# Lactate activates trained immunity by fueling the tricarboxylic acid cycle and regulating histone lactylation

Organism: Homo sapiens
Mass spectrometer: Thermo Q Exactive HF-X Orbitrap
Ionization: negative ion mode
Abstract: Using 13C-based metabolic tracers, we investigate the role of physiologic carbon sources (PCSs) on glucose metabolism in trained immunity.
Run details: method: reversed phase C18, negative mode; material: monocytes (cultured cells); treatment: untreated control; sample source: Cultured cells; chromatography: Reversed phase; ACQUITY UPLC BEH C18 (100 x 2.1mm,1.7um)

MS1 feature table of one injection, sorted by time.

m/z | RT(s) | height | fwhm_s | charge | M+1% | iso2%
180.0671 | 633 | 3.9e3 | 22 | - | - | -
371.2393 | 634 | 1.1e4 | 13 | - | - | -
365.3074 | 634 | 6.2e3 | 6 | - | - | -
378.3171 | 634 | 5.3e3 | 6 | - | - | -
165.0561 | 634 | 4.9e3 | 10 | - | - | -
231.1241 | 634 | 3.8e3 | 16 | - | - | -
167.0354 | 635 | 6.3e3 | 16 | - | - | -
313.2387 | 635 | 5.7e3 | 7 | - | - | -
395.2674 | 635 | 5.3e3 | 13 | - | - | -
359.2812 | 635 | 1.1e4 | 4 | - | - | -
381.2839 | 635 | 4.0e3 | 4 | - | - | -
335.2962 | 636 | 2.7e4 | 4 | 1 | 19 | -
353.3068 | 636 | 2.2e4 | 4 | 1 | 23 | -
174.9565 | 636 | 1.7e4 | 46 | - | - | -
305.0824 | 636 | 1.0e4 | 18 | - | - | -
239.0776 | 636 | 6.1e3 | 80 | - | - | -
226.9664 | 636 | 5.4e3 | 15 | - | - | -
243.1969 | 636 | 5.2e3 | 11 | - | - | -
395.2389 | 636 | 4.9e3 | 7 | - | - | -
371.2495 | 636 | 4.7e3 | 8 | - | - | -
397.1087 | 636 | 4.1e3 | 18 | - | - | -
345.2837 | 637 | 2.2e4 | 11 | - | - | -
377.3133 | 637 | 1.5e4 | 7 | - | - | -
186.9299 | 637 | 1.5e4 | 9 | - | - | -
179.0354 | 637 | 9.3e3 | 18 | - | - | -
376.7751 | 637 | 8.9e3 | 5 | - | - | -
377.2228 | 637 | 7.8e3 | 12 | - | - | -
239.1293 | 637 | 7.3e3 | 62 | - | - | -
377.7698 | 637 | 4.8e3 | 8 | - | - | -
293.1666 | 637 | 4.6e3 | 8 | - | - | -
258.9162 | 637 | 4.5e3 | 4 | - | - | -
362.2840 | 638 | 2.0e4 | 3 | 1 | 25 | 27
165.0413 | 638 | 1.7e4 | 4 | - | - | -
239.0600 | 638 | 7.0e3 | 5 | - | - | -
313.0792 | 638 | 5.4e3 | 4 | - | - | -
377.3313 | 638 | 4.8e3 | 8 | - | - | -
378.2908 | 638 | 2.4e4 | 10 | - | - | -
377.3201 | 639 | 1.7e4 | 4 | 1 | 29 | 17
341.2703 | 639 | 7.8e3 | 4 | - | - | -
363.2527 | 639 | 3.3e4 | 5 | 1 | 22 | -
394.2632 | 639 | 2.6e4 | 14 | - | - | -
377.2296 | 639 | 2.3e4 | 4 | 1 | 22 | -
385.2966 | 641 | 4.9e3 | 4 | - | - | -
378.2944 | 642 | 8.7e3 | 8 | - | - | -
306.9197 | 642 | 5.7e3 | 9 | - | - | -
331.2684 | 643 | 4.5e4 | 10 | 1 | 18 | -
377.3150 | 643 | 1.6e4 | 5 | 1 | 30 | -
379.3587 | 643 | 1.0e4 | 6 | - | - | -
242.9438 | 643 | 4.7e3 | 10 | - | - | -
288.9534 | 643 | 2.7e4 | 17 | - | - | -
383.3532 | 643 | 1.7e4 | 4 | - | - | -
356.9411 | 643 | 1.5e4 | 16 | - | - | -
157.0123 | 643 | 1.5e4 | 17 | - | - | -
295.1835 | 643 | 1.2e4 | 12 | - | - | -
328.9462 | 643 | 1.2e4 | 9 | - | - | -
394.8911 | 643 | 5.6e3 | 10 | 3 | 38 | -
311.2233 | 643 | 5.5e3 | 35 | - | - | -
152.9786 | 643 | 5.2e3 | 10 | - | - | -
161.0824 | 643 | 5.2e3 | 27 | - | - | -
278.9246 | 643 | 4.7e3 | 15 | - | - | -
155.0718 | 643 | 4.1e3 | 5 | - | - | -
220.9659 | 644 | 2.7e4 | 17 | - | - | -
260.9584 | 644 | 1.3e4 | 9 | - | - | -
152.0358 | 644 | 5.7e3 | 31 | - | - | -
200.9896 | 644 | 5.4e3 | 14 | - | - | -
370.2798 | 644 | 7.6e3 | 5 | 1 | 22 | -
343.2649 | 644 | 4.4e3 | 6 | - | - | -
345.2841 | 646 | 3.0e4 | 9 | 1 | 18 | -
391.2741 | 646 | 2.5e4 | 23 | - | - | -
297.2804 | 646 | 1.8e4 | 4 | 1 | 17 | -
207.0514 | 646 | 1.2e4 | 173 | - | - | -
391.2410 | 646 | 5.4e3 | 8 | 1 | 27 | -
391.3328 | 646 | 4.2e3 | 3 | - | - | -
273.1711 | 646 | 3.9e3 | 7 | - | - | -
391.3042 | 647 | 2.5e4 | 16 | 1 | 17 | -
200.9896 | 647 | 7.0e3 | 3 | - | - | -
161.0460 | 648 | 3.7e4 | 5 | - | - | -
190.9289 | 648 | 2.3e4 | 55 | - | - | -
369.3020 | 648 | 1.1e4 | 4 | 1 | 20 | -
151.0616 | 648 | 8.1e3 | 10 | - | - | -
238.9320 | 648 | 6.7e3 | 17 | - | - | -
321.2805 | 650 | 3.9e4 | 4 | 1 | 22 | -
254.9173 | 650 | 2.7e4 | 9 | - | - | -
295.1830 | 650 | 1.1e4 | 6 | - | - | -
397.2727 | 650 | 9.3e3 | 8 | - | - | -
379.3228 | 650 | 8.6e3 | 4 | 1 | 21 | -
196.9805 | 650 | 4.3e3 | 7 | - | - | -
355.3224 | 650 | 4.2e3 | 3 | - | - | -
341.2235 | 651 | 1.4e4 | 7 | 1 | 26 | -
163.0253 | 651 | 1.0e4 | 6 | - | - | -
180.0341 | 651 | 9.2e3 | 5 | - | - | -
164.9480 | 651 | 8.2e3 | 7 | - | - | -
283.5915 | 651 | 7.1e3 | 3 | - | - | -
293.1671 | 651 | 5.8e3 | 10 | - | - | -
238.9911 | 651 | 5.4e3 | 7 | - | - | -
162.9387 | 651 | 5.0e3 | 5 | - | - | -
153.0198 | 651 | 4.6e3 | 11 | - | - | -
277.9087 | 651 | 4.2e3 | 9 | - | - | -
376.9283 | 652 | 4.0e4 | 12 | 1 | 21 | -
265.1484 | 652 | 4.0e4 | 5 | 1 | 13 | -
297.1531 | 652 | 3.8e4 | 5 | 1 | 17 | -
186.9299 | 652 | 2.5e4 | 8 | - | - | -
187.9423 | 652 | 2.2e4 | 5 | - | - | -
166.9700 | 652 | 2.1e4 | 5 | - | - | -
282.9406 | 652 | 1.4e4 | 3 | - | - | -
281.9532 | 652 | 1.4e4 | 4 | - | - | -
284.5853 | 652 | 1.2e4 | 4 | - | - | -
191.0202 | 652 | 1.1e4 | 3 | - | - | -
227.1294 | 652 | 1.1e4 | 6 | - | - | -
154.9336 | 652 | 1.0e4 | 5 | - | - | -
194.9649 | 652 | 8.7e3 | 5 | - | - | -
277.1233 | 652 | 8.6e3 | 5 | - | - | -
152.9868 | 652 | 7.8e3 | 5 | - | - | -
283.5872 | 652 | 7.7e3 | 3 | - | - | -
397.2450 | 652 | 7.5e3 | 4 | - | - | -
213.9642 | 652 | 5.9e3 | 6 | - | - | -
286.2712 | 652 | 5.6e3 | 5 | - | - | -
383.1903 | 652 | 5.5e3 | 5 | - | - | -
371.2965 | 652 | 5.3e3 | 4 | - | - | -
335.2963 | 652 | 5.2e3 | 6 | - | - | -
335.2784 | 652 | 4.8e3 | 4 | - | - | -
270.2161 | 652 | 4.5e3 | 8 | - | - | -
316.9485 | 652 | 4.3e4 | 10 | 1 | 7 | -
231.9320 | 652 | 3.9e4 | 5 | - | - | -
180.9736 | 652 | 3.7e4 | 14 | - | - | -
390.9075 | 652 | 3.1e4 | 12 | 1 | 27 | 8
284.2754 | 652 | 1.5e4 | 4 | - | - | -
269.1319 | 652 | 1.4e4 | 6 | 1 | 25 | -
322.9051 | 652 | 1.2e4 | 8 | - | - | -
165.0198 | 652 | 1.1e4 | 5 | - | - | -
384.9362 | 652 | 1.0e4 | 18 | - | - | -
349.2426 | 652 | 8.8e3 | 7 | - | - | -
243.1799 | 652 | 7.4e3 | 11 | - | - | -
152.9543 | 652 | 6.5e3 | 9 | - | - | -
173.9630 | 652 | 6.3e3 | 5 | - | - | -
375.2583 | 652 | 5.6e3 | 5 | - | - | -
319.2285 | 652 | 4.8e3 | 20 | - | - | -
177.0409 | 652 | 4.7e3 | 12 | - | - | -
387.1154 | 652 | 4.3e3 | 7 | - | - | -
390.8926 | 652 | 4.0e3 | 6 | - | - | -
205.0358 | 652 | 3.8e3 | 5 | - | - | -
186.1140 | 653 | 3.0e4 | 39 | 1 | 11 | -
328.1692 | 653 | 2.3e4 | 9 | 1 | 17 | 43
200.9896 | 653 | 6.6e3 | 9 | - | - | -
303.8007 | 653 | 4.4e3 | 7 | - | - | -
161.0460 | 654 | 3.5e4 | 8 | - | - | -
343.2206 | 654 | 4.3e3 | 6 | - | - | -
368.2427 | 654 | 1.4e4 | 4 | - | - | -
391.2532 | 654 | 5.6e3 | 11 | - | - | -
391.2746 | 655 | 2.8e4 | 19 | - | - | -
361.1640 | 655 | 2.7e4 | 13 | 1 | 21 | -
391.3087 | 655 | 9.5e3 | 23 | - | - | -
199.0980 | 655 | 8.3e3 | 91 | - | - | -
306.9199 | 655 | 5.1e3 | 12 | - | - | -
170.9447 | 655 | 4.8e3 | 10 | - | - | -
201.1501 | 655 | 4.5e3 | 14 | - | - | -
174.9203 | 655 | 4.1e3 | 32 | - | - | -
376.2979 | 655 | 4.1e3 | 16 | - | - | -
391.3034 | 656 | 2.2e4 | 13 | - | - | -
260.9585 | 656 | 8.1e3 | 3 | - | - | -
238.9321 | 656 | 7.2e3 | 14 | - | - | -
234.0399 | 656 | 4.6e3 | 21 | - | - | -
387.3235 | 658 | 1.3e4 | 4 | 1 | 22 | -
345.2572 | 658 | 1.3e4 | 3 | - | - | -
391.3130 | 658 | 6.2e3 | 18 | - | - | -
212.9796 | 658 | 4.2e3 | 20 | - | - | -
308.9104 | 658 | 4.2e3 | 2 | - | - | -
347.2546 | 658 | 4.1e3 | 2 | - | - | -
394.2580 | 659 | 1.4e4 | 5 | 1 | 25 | -
310.2731 | 659 | 1.2e4 | 4 | - | - | -
367.2392 | 659 | 1.1e4 | 5 | - | - | -
200.9896 | 659 | 7.8e3 | 6 | - | - | -
374.9340 | 659 | 4.9e3 | 5 | - | - | -
310.7874 | 659 | 4.0e3 | 3 | - | - | -
391.3043 | 661 | 1.9e4 | 16 | - | - | -
167.9753 | 662 | 7.1e3 | 34 | - | - | -
383.3174 | 662 | 5.9e3 | 5 | - | - | -
278.9247 | 662 | 5.1e3 | 5 | - | - | -
152.9786 | 662 | 4.7e3 | 5 | - | - | -
337.3119 | 663 | 3.0e4 | 5 | 1 | 24 | -
180.9736 | 663 | 2.9e4 | 8 | - | - | -
288.9534 | 663 | 2.5e4 | 6 | - | - | -
220.9659 | 663 | 2.3e4 | 7 | - | - | -
157.0123 | 663 | 1.4e4 | 11 | - | - | -
260.9584 | 663 | 1.2e4 | 5 | - | - | -
395.2445 | 663 | 1.1e4 | 3 | - | - | -
328.9463 | 663 | 1.0e4 | 5 | - | - | -
151.0616 | 663 | 7.2e3 | 3 | - | - | -
394.8909 | 663 | 6.2e3 | 4 | - | - | -
345.2838 | 663 | 2.3e4 | 15 | - | - | -
258.9162 | 663 | 4.6e3 | 5 | - | - | -
347.2964 | 665 | 4.3e3 | 5 | - | - | -
329.1532 | 666 | 1.1e4 | 4 | 1 | 19 | 32
191.0202 | 666 | 8.3e3 | 4 | - | - | -
391.3362 | 666 | 3.9e3 | 7 | - | - | -
160.8425 | 667 | 1.1e4 | 5 | - | - | -
326.1883 | 667 | 4.0e3 | 10 | - | - | -
162.8396 | 668 | 8.6e3 | 5 | - | - | -
379.2803 | 668 | 6.9e3 | 12 | - | - | -
171.9474 | 668 | 4.2e3 | 24 | - | - | -
391.2771 | 668 | 1.2e4 | 7 | - | - | -
239.0600 | 668 | 8.2e3 | 4 | - | - | -
156.9557 | 668 | 5.4e3 | 94 | - | - | -
346.2873 | 669 | 4.6e3 | 14 | - | - | -
165.0413 | 669 | 6.3e3 | 5 | - | - | -
389.2908 | 669 | 6.2e3 | 7 | - | - | -
355.3225 | 669 | 5.0e3 | 8 | - | - | -
393.3377 | 671 | 7.2e3 | 5 | 1 | 31 | -
200.9897 | 672 | 7.0e3 | 6 | - | - | -
356.9413 | 672 | 1.5e4 | 7 | - | - | -
295.1834 | 672 | 6.5e3 | 4 | - | - | -
326.9040 | 672 | 6.1e3 | 10 | - | - | -
300.9511 | 672 | 3.8e3 | 5 | - | - | -
180.9736 | 674 | 2.5e4 | 3 | - | - | -
365.2682 | 674 | 1.8e4 | 4 | 1 | 27 | -
343.2861 | 674 | 5.3e3 | 4 | - | - | -
165.9797 | 675 | 5.0e4 | 4 | - | - | -
168.9492 | 675 | 3.7e4 | 11 | - | - | -
164.8366 | 675 | 4.1e3 | 4 | - | - | -
329.1532 | 676 | 1.2e4 | 4 | 1 | 22 | 38
160.8426 | 676 | 1.1e4 | 4 | - | - | -
165.0198 | 676 | 7.7e3 | 4 | - | - | -
387.3125 | 676 | 6.8e3 | 5 | - | - | -
191.0202 | 676 | 1.2e4 | 3 | - | - | -
377.2840 | 676 | 4.1e3 | 2 | - | - | -
162.8396 | 677 | 1.1e4 | 5 | - | - | -
391.9072 | 677 | 5.0e3 | 8 | - | - | -
151.0616 | 678 | 7.1e3 | 4 | - | - | -
373.3121 | 678 | 4.2e3 | 4 | - | - | -
379.2800 | 679 | 7.1e3 | 10 | - | - | -
186.9740 | 680 | 1.3e4 | 9 | - | - | -
200.9897 | 680 | 9.4e3 | 8 | - | - | -
151.0616 | 680 | 6.7e3 | 3 | - | - | -
369.3018 | 681 | 4.1e3 | 4 | - | - | -
167.0354 | 682 | 6.5e3 | 43 | - | - | -
200.9896 | 683 | 1.0e4 | 3 | - | - | -
151.0616 | 683 | 7.1e3 | 2 | - | - | -
151.0616 | 685 | 6.7e3 | 7 | - | - | -
200.9896 | 685 | 7.9e3 | 3 | - | - | -
190.9289 | 686 | 2.4e4 | 2 | 1 | 6 | -
328.9461 | 686 | 1.1e4 | 13 | - | - | -
394.8914 | 687 | 8.6e3 | 14 | - | - | -
152.9786 | 687 | 5.8e3 | 20 | - | - | -
288.9534 | 688 | 3.6e4 | 13 | 1 | 6 | -
260.9583 | 688 | 1.4e4 | 13 | - | - | -
362.1673 | 688 | 5.5e3 | 18 | - | - | -
220.9659 | 688 | 3.4e4 | 14 | 1 | 5 | -
306.9196 | 688 | 4.8e3 | 13 | - | - | -
168.9492 | 689 | 4.7e4 | 2 | - | - | -
361.3119 | 689 | 2.7e4 | 8 | 1 | 26 | -
157.0123 | 689 | 1.8e4 | 23 | - | - | -
200.9895 | 689 | 5.8e3 | 2 | - | - | -
377.2865 | 689 | 5.1e3 | 6 | - | - | -
190.9289 | 689 | 3.8e4 | 12 | - | - | -
361.1640 | 689 | 3.0e4 | 22 | - | - | -
158.9790 | 689 | 1.7e4 | 18 | - | - | -
384.9360 | 689 | 1.1e4 | 9 | - | - | -
322.9049 | 689 | 9.0e3 | 12 | - | - | -
180.9001 | 689 | 8.1e3 | 11 | - | - | -
387.1151 | 689 | 6.7e3 | 8 | - | - | -
377.2590 | 689 | 6.3e3 | 3 | - | - | -
310.1641 | 689 | 4.5e3 | 7 | - | - | -
242.9438 | 689 | 4.3e3 | 12 | - | - | -
356.9411 | 689 | 2.0e4 | 10 | 1 | 8 | -
254.9172 | 689 | 2.0e4 | 9 | - | - | -
186.9299 | 689 | 1.9e4 | 10 | - | - | -
181.0722 | 689 | 1.5e4 | 51 | - | - | -
379.2800 | 689 | 1.4e4 | 4 | 1 | 16 | -
379.2783 | 689 | 1.4e4 | 8 | 1 | 16 | -
226.9664 | 689 | 8.7e3 | 8 | - | - | -
238.9320 | 689 | 6.3e3 | 13 | - | - | -
391.2531 | 689 | 4.4e3 | 14 | - | - | -
180.9735 | 690 | 4.5e4 | 10 | 1 | 5 | -
316.9485 | 690 | 4.3e4 | 10 | - | - | -
349.2423 | 690 | 1.2e4 | 9 | - | - | -
331.2683 | 690 | 7.7e3 | 6 | - | - | -
394.2637 | 690 | 5.6e3 | 13 | - | - | -
213.9642 | 690 | 4.5e3 | 7 | - | - | -
164.9479 | 690 | 4.3e3 | 9 | - | - | -
367.3589 | 690 | 2.0e4 | 8 | 1 | 28 | -
269.1315 | 690 | 1.1e4 | 8 | 1 | 18 | -
258.9161 | 690 | 8.1e3 | 11 | - | - | -
254.1013 | 690 | 4.6e3 | 9 | - | - | -
277.9083 | 690 | 4.4e3 | 9 | - | - | -
186.1140 | 691 | 2.6e4 | 33 | - | - | -
297.1534 | 691 | 2.1e4 | 8 | 1 | 19 | -
326.9039 | 691 | 1.0e4 | 11 | - | - | -
179.0354 | 691 | 8.8e3 | 71 | - | - | -
375.2582 | 691 | 5.1e3 | 10 | - | - | -
371.2965 | 691 | 4.9e3 | 4 | - | - | -
391.2742 | 691 | 4.8e3 | 12 | - | - | -
309.1751 | 691 | 4.1e3 | 9 | - | - | -
311.1692 | 691 | 5.2e4 | 7 | 1 | 20 | 5
369.2419 | 691 | 5.0e4 | 9 | 1 | 15 | 4
325.1849 | 691 | 4.6e4 | 6 | 1 | 20 | 5
265.1482 | 691 | 2.7e4 | 8 | 1 | 15 | 5
340.2041 | 691 | 7.2e3 | 8 | - | - | -
311.2961 | 692 | 3.3e4 | 4 | 1 | 21 | -
180.0341 | 692 | 6.8e3 | 7 | - | - | -
152.9868 | 692 | 4.5e3 | 7 | - | - | -
161.0460 | 692 | 3.3e4 | 6 | - | - | -
163.0253 | 692 | 1.1e4 | 9 | - | - | -
336.3278 | 692 | 1.0e4 | 4 | 1 | 28 | -
372.3048 | 692 | 9.0e3 | 4 | 1 | 27 | 39
200.9896 | 692 | 5.5e3 | 3 | - | - | -
368.2487 | 692 | 2.5e4 | 9 | 1 | 7 | -
397.3329 | 695 | 3.9e3 | 5 | 1 | 35 | -
379.2795 | 695 | 1.2e4 | 4 | - | - | -
151.0616 | 695 | 8.3e3 | 4 | - | - | -
377.2892 | 695 | 4.6e3 | 4 | - | - | -
200.9896 | 696 | 7.1e3 | 4 | - | - | -
349.3119 | 696 | 9.9e3 | 5 | 1 | 29 | -
277.1232 | 696 | 6.8e3 | 7 | - | - | -
391.2746 | 696 | 5.3e3 | 6 | - | - | -
166.9828 | 698 | 8.5e3 | 29 | - | - | -
167.9753 | 698 | 9.4e3 | 25 | - | - | -
393.2948 | 699 | 1.8e4 | 8 | - | - | -
295.1835 | 699 | 8.1e3 | 14 | - | - | -
168.9492 | 699 | 3.6e4 | 4 | - | - | -
161.0460 | 699 | 3.6e4 | 11 | - | - | -
347.0386 | 699 | 5.3e3 | 37 | - | - | -
234.0399 | 699 | 5.0e3 | 8 | - | - | -
159.1031 | 700 | 7.0e3 | 133 | - | - | -
391.3043 | 700 | 6.3e3 | 38 | - | - | -
167.0354 | 700 | 5.2e3 | 9 | - | - | -
220.1470 | 700 | 5.1e3 | 39 | - | - | -
215.1656 | 700 | 4.4e3 | 75 | - | - | -
379.2842 | 700 | 1.9e4 | 5 | 1 | 24 | -
151.0616 | 700 | 7.8e3 | 6 | - | - | -
357.3017 | 701 | 7.5e3 | 5 | - | - | -
391.2742 | 702 | 6.8e3 | 18 | - | - | -
387.3276 | 703 | 2.9e4 | 4 | 1 | 32 | -
200.9896 | 703 | 9.7e3 | 7 | - | - | -
168.9492 | 705 | 3.0e4 | 4 | - | - | -
393.3743 | 705 | 1.4e4 | 8 | - | - | -
167.0353 | 705 | 5.6e3 | 9 | - | - | -
200.9896 | 706 | 9.1e3 | 4 | - | - | -
173.9630 | 707 | 5.9e3 | 32 | - | - | -
162.8395 | 708 | 6.4e3 | 13 | - | - | -
168.9491 | 708 | 3.5e4 | 1 | - | - | -
161.0460 | 708 | 3.2e4 | 6 | - | - | -
376.9281 | 708 | 2.6e4 | 32 | 1 | 22 | -
390.9073 | 708 | 2.4e4 | 40 | - | - | -
151.0616 | 708 | 6.9e3 | 8 | - | - | -
329.1531 | 708 | 5.6e3 | 19 | 1 | 26 | 40
379.2790 | 708 | 4.5e3 | 4 | 1 | 24 | -
384.3207 | 709 | 5.0e3 | 4 | - | - | -
165.0197 | 709 | 4.6e3 | 29 | - | - | -
184.0619 | 709 | 3.9e3 | 57 | - | - | -
168.9492 | 710 | 3.3e4 | 4 | - | - | -
160.8425 | 710 | 6.2e3 | 11 | - | - | -
383.3173 | 710 | 1.8e4 | 5 | - | - | -
391.9073 | 710 | 4.8e3 | 21 | - | - | -
378.9406 | 710 | 4.0e3 | 10 | - | - | -
239.0599 | 712 | 7.4e3 | 4 | - | - | -
200.9896 | 712 | 7.1e3 | 6 | - | - | -
379.2797 | 714 | 4.5e3 | 3 | - | - | -
161.0460 | 716 | 3.6e4 | 5 | - | - | -
200.9896 | 716 | 1.0e4 | 3 | - | - | -
379.2800 | 716 | 5.7e3 | 4 | - | - | -
171.9474 | 717 | 4.2e3 | 19 | - | - | -
200.9896 | 718 | 1.0e4 | 4 | - | - | -
391.2746 | 718 | 5.9e3 | 7 | - | - | -
393.2946 | 718 | 1.8e4 | 25 | - | - | -
383.3537 | 718 | 4.1e3 | 8 | 1 | 40 | -
322.9049 | 719 | 6.4e3 | 10 | - | - | -
151.0616 | 720 | 7.8e3 | 12 | - | - | -
172.9583 | 720 | 4.8e3 | 15 | - | - | -
180.9735 | 720 | 2.5e4 | 27 | 1 | 6 | -
260.9583 | 720 | 1.1e4 | 11 | - | - | -
167.0354 | 720 | 5.6e3 | 17 | - | - | -
278.9245 | 720 | 3.9e3 | 9 | - | - | -
328.9461 | 721 | 7.6e3 | 11 | - | - | -
391.2747 | 721 | 5.7e3 | 7 | - | - | -
379.2789 | 721 | 5.7e3 | 12 | - | - | -
330.1661 | 721 | 4.5e3 | 28 | - | - | -
217.9527 | 721 | 1.3e4 | 33 | - | - | -
186.9740 | 721 | 1.5e4 | 15 | - | - | -
325.3118 | 722 | 2.8e4 | 5 | 1 | 24 | -
328.1691 | 722 | 1.1e4 | 30 | - | - | -
167.9753 | 722 | 7.5e3 | 21 | - | - | -
152.9786 | 722 | 4.5e3 | 8 | - | - | -
168.9492 | 722 | 3.2e4 | 7 | - | - | -
231.9320 | 722 | 2.1e4 | 35 | - | - | -
200.9896 | 722 | 1.0e4 | 4 | - | - | -
161.0460 | 724 | 3.3e4 | 6 | - | - | -
186.1140 | 724 | 2.2e4 | 66 | - | - | -
391.2744 | 724 | 6.0e3 | 9 | - | - | -
379.2803 | 724 | 5.7e3 | 5 | - | - | -
326.9039 | 724 | 5.6e3 | 11 | - | - | -
200.9896 | 725 | 7.8e3 | 2 | - | - | -
391.3020 | 726 | 5.2e3 | 42 | - | - | -
187.9423 | 726 | 1.2e4 | 34 | - | - | -
295.1834 | 726 | 6.5e3 | 13 | - | - | -
293.1668 | 726 | 3.9e3 | 22 | - | - | -
161.0460 | 728 | 2.9e4 | 2 | - | - | -
295.1833 | 728 | 5.5e3 | 4 | - | - | -
167.0353 | 732 | 3.9e3 | 6 | - | - | -
151.0615 | 733 | 6.3e3 | 4 | - | - | -
325.3117 | 734 | 2.1e4 | 5 | 1 | 29 | -
